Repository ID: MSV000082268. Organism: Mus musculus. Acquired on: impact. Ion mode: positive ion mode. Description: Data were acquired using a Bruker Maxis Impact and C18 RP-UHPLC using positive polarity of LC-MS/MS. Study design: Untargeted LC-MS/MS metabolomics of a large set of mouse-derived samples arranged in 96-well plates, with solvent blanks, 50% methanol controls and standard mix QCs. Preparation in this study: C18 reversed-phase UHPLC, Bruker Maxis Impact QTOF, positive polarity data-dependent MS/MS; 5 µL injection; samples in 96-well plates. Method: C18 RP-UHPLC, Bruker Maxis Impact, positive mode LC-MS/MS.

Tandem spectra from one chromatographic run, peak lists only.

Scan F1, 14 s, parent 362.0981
85.0283:87 127.0385:172 143.0193:44 145.0498:112 158.9968:61 161.0291:56 185.0418:223 191.0389:87 200.0461:67 201.0079:61 203.0527:999 219.0189:92 261.0285:87 279.0387:62

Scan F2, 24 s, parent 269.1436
70.0650:80 95.0601:69 110.0711:999 119.0493:50 123.0446:71 129.1024:49 136.0744:131 156.0772:73 165.0553:126 166.0594:81 178.1349:55 223.1582:61 234.1286:62 253.0918:103

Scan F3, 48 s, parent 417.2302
91.0546:64 119.0488:106 129.0660:58 129.1019:314 136.0753:999 137.0786:90 147.0422:57 169.1330:147 181.0987:103 197.1308:65 202.0861:50 239.1515:91 240.1365:87 286.1768:74

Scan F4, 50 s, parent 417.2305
84.0822:50 119.0494:93 128.0808:54 129.1030:273 136.0756:999 137.0792:76 147.0439:80 169.1339:132 181.0966:111 197.1287:64 239.1126:56 239.1506:76 240.1341:127 286.1779:99

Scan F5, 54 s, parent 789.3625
199.1084:291 217.1183:783 318.1646:237 351.1674:243 369.1799:432 387.1889:278 537.2282:302 555.2418:652 556.2447:236 573.2524:999 574.2567:236 603.3013:685 604.3013:213 789.3633:580

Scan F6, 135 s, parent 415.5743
84.0799:136 104.0520:86 127.0859:51 129.1017:999 130.0858:113 130.1059:59 147.1136:212 155.0806:69 157.0957:65 201.0863:59 216.1353:153 244.1668:374 297.1915:80 315.2052:51

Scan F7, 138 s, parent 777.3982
143.1190:263 171.1136:598 300.1219:332 300.1548:579 399.1880:206 452.2156:490 470.2249:999 488.2354:489 551.2837:218 569.2922:756 570.2975:270 587.3060:388 658.3409:249 777.4013:303

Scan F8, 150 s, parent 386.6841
70.0650:77 119.0486:84 123.0430:83 136.0750:758 137.0778:80 157.0972:87 165.0540:201 182.0802:116 185.0952:90 209.1032:119 227.1132:999 228.1164:122 244.1399:647 379.2078:285

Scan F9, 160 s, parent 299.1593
70.0649:49 84.0440:36 103.0534:154 112.0860:75 120.0799:999 121.0831:90 140.0807:37 157.1073:72 166.0852:43 185.1024:48 228.1008:44 245.1272:41 287.1489:205 288.1518:32

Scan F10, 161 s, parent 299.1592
70.0649:50 84.0439:42 103.0534:167 112.0861:67 115.0856:30 120.0798:999 121.0827:84 140.0807:35 157.1072:62 166.0853:39 185.1023:41 228.1011:40 245.1268:37 287.1485:162

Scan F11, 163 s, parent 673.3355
147.0746:104 157.0962:110 185.0912:206 227.1013:121 233.1279:125 244.1276:999 245.1308:115 314.1327:740 315.1362:96 385.2061:221 413.2007:439 504.2401:213 526.2817:126 673.3351:261

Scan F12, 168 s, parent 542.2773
70.0650:82 157.0958:999 158.0986:83 185.0904:518 199.1058:171 227.1010:269 243.1326:132 282.1431:97 358.1942:373 359.1974:99 411.1847:75 455.2464:509 456.2498:127 542.2781:173

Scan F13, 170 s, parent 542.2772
70.0645:100 157.0956:999 158.0993:95 185.0905:468 199.1056:175 227.1004:235 243.1319:135 282.1418:98 358.1940:379 359.1998:75 411.1834:76 455.2459:458 456.2488:120 542.2753:153

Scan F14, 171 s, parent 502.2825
84.0436:150 86.0955:304 101.0695:178 102.0536:141 129.0644:171 132.1001:257 197.1265:376 215.1367:505 240.0954:257 242.1479:895 243.1319:999 244.1347:126 260.1579:243 371.1895:132

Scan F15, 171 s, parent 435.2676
86.0957:154 112.0851:71 115.0843:88 120.0794:72 175.1175:256 185.1013:111 253.1631:394 270.1900:105 271.1739:92 288.2006:999 289.2015:146 305.1572:337 322.1824:76 435.2671:627

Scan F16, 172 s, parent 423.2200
91.0532:25 119.0477:49 132.1004:64 136.0742:999 137.0773:94 147.0424:63 181.0956:225 197.1266:84 202.0844:49 242.1477:166 243.1324:102 258.0735:37 275.0998:25 292.1264:35

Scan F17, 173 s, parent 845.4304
136.0743:522 181.0956:342 260.1560:176 264.1295:106 275.0988:139 292.1274:999 293.1317:194 329.1768:110 406.1960:130 423.2220:659 424.2249:272 690.8278:132 788.4096:344 789.4059:127

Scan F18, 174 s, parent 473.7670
119.0478:67 129.1007:220 132.1005:92 136.0740:999 137.0772:97 147.0424:86 169.1320:204 181.0955:184 197.1269:114 239.1484:88 240.1324:118 268.1646:79 292.1260:77 399.2563:70

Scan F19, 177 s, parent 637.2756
70.0646:52 141.1005:53 157.0952:147 169.0950:68 185.0898:353 189.0847:97 217.0795:417 253.1152:284 288.1158:162 312.1157:64 332.1557:54 350.1673:999 351.1700:207 421.2036:140

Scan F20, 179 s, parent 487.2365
119.0473:80 129.1003:127 136.0737:999 137.0770:94 147.0420:99 181.0948:135 182.0797:61 226.1160:111 239.1472:61 240.1317:74 292.1252:122 293.1116:60 390.1616:123 407.1879:114

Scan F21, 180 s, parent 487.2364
119.0473:85 129.1002:124 136.0737:999 137.0769:102 147.0419:107 181.0948:135 182.0790:62 226.1158:107 239.1475:63 240.1319:73 292.1256:123 293.1107:62 390.1615:104 407.1873:102

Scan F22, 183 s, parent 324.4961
86.0958:87 103.0529:75 110.0696:999 120.0788:668 121.0819:70 129.1017:55 162.1015:56 166.0576:108 166.0836:57 207.1208:363 208.1257:65 217.1055:117 235.1157:438 236.1205:48

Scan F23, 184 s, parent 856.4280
186.1208:72 284.1200:465 369.2084:153 397.2027:490 398.2054:104 496.2694:233 497.2283:65 497.2720:71 610.3107:118 643.3198:999 644.3232:353 645.3250:67 709.3764:79 856.4276:349

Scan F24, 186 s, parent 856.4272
186.1213:70 214.1159:65 284.1208:400 369.2077:148 397.2027:465 398.2061:86 496.2699:211 497.2301:74 610.3105:112 643.3192:999 644.3223:302 645.3235:78 709.3792:83 856.4293:292

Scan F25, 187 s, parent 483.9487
84.0430:130 84.0791:120 86.0955:235 101.0693:133 129.0998:999 130.0477:536 141.0993:145 147.0741:545 169.0950:130 240.1301:197 384.2225:116 439.7390:143 481.2547:486 482.2556:136

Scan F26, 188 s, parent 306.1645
70.0638:83 84.0421:76 93.0690:58 103.0528:176 110.0688:98 112.0856:69 115.0840:70 120.0779:999 121.0831:61 180.0979:54 185.0983:55 228.1008:77 231.1234:51 287.1465:126

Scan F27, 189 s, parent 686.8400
101.0693:256 120.0643:279 157.0949:999 161.0890:423 171.0726:381 185.0888:593 189.0842:825 207.0948:995 228.1310:285 272.1198:463 308.1407:340 411.1812:392 437.2321:341 524.2641:322

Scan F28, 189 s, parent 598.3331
129.1001:93 141.0637:170 158.0896:855 175.1153:93 183.1465:361 186.0844:999 211.1415:172 226.1147:194 268.1257:122 272.1317:86 285.1517:561 286.1549:93 312.1868:180 456.2627:185

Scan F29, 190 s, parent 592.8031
72.0796:360 101.0695:349 120.0636:479 157.0946:999 185.0897:790 200.1364:319 219.1311:546 227.1001:451 228.1309:323 324.1499:470 329.1773:365 411.1816:575 437.2318:467 524.2636:444

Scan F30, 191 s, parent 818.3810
169.1310:147 197.1258:186 217.1308:136 245.1250:195 249.1067:190 326.1671:319 346.1711:121 396.1713:84 475.2115:131 493.2224:860 494.2256:222 570.2841:79 622.2629:133 818.3811:999

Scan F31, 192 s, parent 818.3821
169.1318:176 197.1262:210 217.1308:164 245.1254:229 249.1066:225 326.1671:387 346.1728:153 396.1722:87 475.2117:142 493.2228:929 494.2262:243 570.2833:90 622.2640:145 818.3814:999

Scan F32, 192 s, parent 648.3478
105.0645:173 173.1263:133 201.1207:144 215.1367:141 216.0952:999 233.1469:372 285.1159:882 302.1676:190 303.1264:779 398.1985:363 415.2503:133 416.2090:153 517.2544:208 648.3475:159

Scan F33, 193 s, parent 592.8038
86.0960:70 136.0734:999 137.0765:88 148.0582:64 171.1104:68 193.0951:48 221.0895:53 249.1568:114 261.1419:215 277.1499:48 334.1718:290 335.1751:58 419.2596:57 447.2545:44

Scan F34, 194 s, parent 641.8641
70.0637:36 86.0957:43 129.1004:78 130.0478:35 147.0746:226 173.1262:152 201.1204:71 216.0971:58 216.1307:53 227.0997:76 244.1264:999 245.1296:122 503.2394:31 631.3337:31

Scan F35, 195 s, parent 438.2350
86.0958:75 119.0475:83 129.1000:63 147.0423:999 148.0459:95 204.1003:671 205.1034:99 206.1148:77 221.1253:66 226.1172:67 275.1731:190 292.1999:359 293.2008:78 320.7128:73

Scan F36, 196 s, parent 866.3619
136.0747:181 205.0960:79 242.1121:120 285.1541:90 313.1490:335 350.1327:80 499.2221:61 517.2371:999 518.2400:287 519.2417:55 662.2736:167 663.2769:66 680.2990:99 866.3622:140

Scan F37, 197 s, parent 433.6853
136.0746:871 146.0586:321 147.0432:865 157.0965:155 159.0882:289 167.0807:140 188.0697:999 189.0719:141 204.1013:595 205.0956:168 224.1010:230 242.1125:193 275.1740:181 292.2002:271

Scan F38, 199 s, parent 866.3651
136.0750:189 205.0963:71 224.1029:55 242.1128:125 285.1547:96 313.1500:332 314.1523:65 350.1351:84 517.2387:999 518.2412:281 662.2750:163 663.2797:64 680.3005:93 866.3637:135

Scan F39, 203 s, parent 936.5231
173.1299:131 201.1253:93 226.1204:127 354.2170:204 425.2553:100 524.3240:126 730.4139:98 732.4389:229 732.9391:168 781.9731:288 782.4745:237 782.9753:120 843.4998:114 936.5225:999

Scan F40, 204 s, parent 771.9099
157.0989:999 173.0934:565 185.0940:813 189.1250:810 411.1922:497 419.7243:572 483.7523:831 524.2756:504 533.2859:798 533.7889:477 583.8111:998 584.3130:672 704.3645:501 739.3688:447

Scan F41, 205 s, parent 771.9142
157.0995:999 173.0949:490 185.0953:694 189.1257:739 411.1940:470 419.7242:583 483.7542:717 524.2820:527 533.2904:770 583.8141:823 584.3146:591 659.8423:485 704.3677:424 739.3682:488

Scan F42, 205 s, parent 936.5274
129.1037:160 173.1306:235 201.1260:157 226.1226:261 354.2175:356 425.2566:155 524.3265:196 732.4427:385 732.9415:269 781.9775:353 782.4770:267 782.9772:162 843.5068:183 936.5250:999

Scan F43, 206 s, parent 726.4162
86.0980:205 130.0517:408 147.0790:520 169.1367:948 173.1311:298 185.1683:999 197.1320:495 213.1639:399 226.1223:600 354.2209:432 357.2181:204 425.2583:534 524.3276:505 621.3802:201

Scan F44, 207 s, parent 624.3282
86.0979:32 101.0723:25 132.1046:49 173.1322:28 217.0860:71 217.1369:27 219.1379:62 245.0813:87 316.1718:24 476.0009:24 477.9980:45 540.0157:112 558.0254:43 622.0396:999

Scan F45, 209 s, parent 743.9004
86.0975:469 188.1054:459 199.1100:400 216.1010:999 228.1379:426 233.1534:844 243.1123:544 329.1853:859 330.1726:546 358.1407:406 426.2413:478 436.2363:656 658.3869:979 716.3290:606

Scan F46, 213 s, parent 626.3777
129.1023:999 212.1396:125 230.1503:699 233.1286:213 256.1665:226 261.1241:254 311.2087:194 329.2192:616 330.2212:112 369.2520:180 442.3028:177 623.0327:439 624.0350:131 626.3788:149

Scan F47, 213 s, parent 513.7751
70.0665:117 110.0720:142 120.0800:140 136.0756:999 155.0817:337 156.0773:536 183.1500:163 217.1335:423 235.1453:212 245.1271:125 337.2256:310 365.2184:143 366.2162:153 423.2339:174

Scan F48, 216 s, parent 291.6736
70.0655:59 86.0964:48 103.0540:100 112.0866:102 115.0858:37 120.0803:999 121.0837:96 185.1028:112 194.1171:78 211.1447:62 253.1658:350 254.1689:45 259.1548:85 270.1926:39

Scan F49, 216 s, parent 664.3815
86.0963:413 171.1128:130 187.0709:145 199.1805:999 200.1829:126 227.1754:502 229.0919:123 284.1963:259 300.1555:377 374.2399:126 385.2447:165 413.2390:274 488.2820:262 664.3803:131

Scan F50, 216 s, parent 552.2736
136.0753:999 137.0789:78 165.0539:132 182.0808:200 183.1489:268 211.1444:145 247.1075:96 268.1657:172 292.1291:117 293.1138:148 299.1389:526 300.1414:119 327.1333:262 351.2027:117

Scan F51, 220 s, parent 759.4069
199.1066:78 217.1342:145 227.1028:243 229.1197:61 245.1278:127 268.1648:123 326.1714:73 344.1822:999 345.1860:170 358.1967:57 491.2498:80 588.3024:351 589.3069:107 759.4057:76

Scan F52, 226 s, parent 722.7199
120.0793:826 141.1004:142 169.0961:244 217.1316:378 219.1471:999 220.1506:164 227.1010:334 234.1428:144 245.1262:173 247.1418:672 318.1786:176 326.1688:192 640.3405:148 640.6739:154

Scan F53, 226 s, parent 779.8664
120.0785:97 136.0742:218 157.0956:150 166.0847:102 183.1472:90 185.0904:271 235.1420:288 253.1162:198 263.1369:129 350.1680:999 351.1714:201 421.2036:87 497.2664:110 660.3292:93

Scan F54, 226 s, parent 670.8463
136.0743:266 173.1270:607 201.1216:999 202.1246:124 217.1316:210 245.1256:121 270.1172:339 300.1893:491 337.2207:151 365.2155:116 480.2495:140 502.2719:148 634.3240:711 635.3268:249

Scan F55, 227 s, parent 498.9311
120.0789:999 121.0819:97 129.1002:281 141.0999:142 169.0947:162 186.1212:157 199.1048:149 217.1305:288 219.1463:399 227.0996:288 245.1253:113 247.1408:169 326.1670:105 461.2656:102

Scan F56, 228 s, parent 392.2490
86.0953:149 103.0525:22 120.0788:999 121.0820:87 132.0997:20 233.1615:243 234.1646:34 245.1827:69 261.1561:24

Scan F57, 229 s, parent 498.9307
120.0788:999 121.0819:93 129.1001:262 141.0997:140 169.0948:154 186.1212:154 199.1047:138 217.1304:263 219.1456:363 227.0993:278 245.1245:110 247.1403:150 326.1660:97 461.2649:92

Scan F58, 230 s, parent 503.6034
120.0790:999 121.0820:109 129.1002:237 141.0998:124 169.0945:152 186.1213:156 199.1053:130 217.1306:273 219.1465:411 227.0996:266 245.1254:123 247.1406:166 272.1572:98 475.2794:107

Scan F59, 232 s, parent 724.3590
86.0953:206 169.1313:529 187.1421:182 197.1262:456 215.1361:231 233.1467:999 285.1156:180 326.1671:660 327.1680:189 475.2128:223 542.7434:279 543.2451:177 551.7487:184 570.2838:171

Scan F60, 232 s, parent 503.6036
70.0635:124 120.0791:999 121.0817:121 129.0995:296 169.0949:160 186.1215:197 199.1048:134 217.1312:306 219.1471:392 227.0997:287 245.1254:134 247.1406:164 326.1660:170 474.2585:125
